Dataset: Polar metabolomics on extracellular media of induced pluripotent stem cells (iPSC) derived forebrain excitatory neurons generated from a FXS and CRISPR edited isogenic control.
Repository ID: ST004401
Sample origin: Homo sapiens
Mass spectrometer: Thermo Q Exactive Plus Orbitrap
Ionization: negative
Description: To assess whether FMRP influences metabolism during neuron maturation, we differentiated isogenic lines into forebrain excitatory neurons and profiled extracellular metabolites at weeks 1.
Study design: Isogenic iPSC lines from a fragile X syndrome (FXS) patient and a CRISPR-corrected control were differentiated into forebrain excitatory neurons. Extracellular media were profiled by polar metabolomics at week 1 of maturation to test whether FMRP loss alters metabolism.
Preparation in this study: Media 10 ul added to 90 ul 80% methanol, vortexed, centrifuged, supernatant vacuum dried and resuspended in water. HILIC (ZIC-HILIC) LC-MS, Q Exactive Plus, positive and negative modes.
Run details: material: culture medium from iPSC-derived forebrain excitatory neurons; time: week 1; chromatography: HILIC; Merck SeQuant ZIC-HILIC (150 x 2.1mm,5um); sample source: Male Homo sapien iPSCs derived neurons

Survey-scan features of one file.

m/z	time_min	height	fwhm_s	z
242.087	3.27	3.3e4	4	-
265.095	3.27	3.1e4	4	-
353.026	3.27	3.4e4	14	-
128.926	3.29	9.7e4	9	-
83.948	3.31	9.5e4	13	-
186.041	3.31	6.6e4	36	-
305.127	3.31	4.7e4	7	-
242.566	3.31	4.6e4	4	-
564.137	3.31	3.3e4	17	1
352.041	3.32	9.0e4	22	-
197.083	3.34	1.3e5	102	-
128.927	3.34	1.1e5	6	-
375.031	3.34	8.6e4	20	1
106.036	3.34	7.8e4	9	-
206.068	3.34	6.0e4	40	-
153.066	3.34	5.3e4	19	-
103.998	3.34	5.2e4	13	-
258.135	3.34	5.1e4	20	-
157.086	3.34	4.8e4	6	-
292.132	3.34	4.3e4	12	-
293.116	3.34	3.6e4	4	-
194.056	3.34	3.5e4	9	-
260.115	3.34	3.1e4	6	-
217.073	3.36	1.0e5	104	-
155.045	3.36	6.1e4	90	-
192.077	3.36	5.7e4	13	-
175.025	3.36	5.4e4	90	-
192.041	3.36	4.2e4	6	-
148.062	3.39	1.6e5	72	-
100.998	3.39	1.2e5	43	-
84.019	3.39	9.8e4	71	-
170.081	3.39	9.3e4	26	-
135.038	3.39	9.0e4	64	-
189.089	3.39	8.5e4	94	-
164.065	3.39	7.1e4	152	-
124.014	3.39	7.1e4	55	-
180.041	3.39	7.0e4	20	-
145.059	3.39	6.6e4	13	-
119.048	3.39	6.3e4	81	-
149.071	3.39	6.0e4	36	-
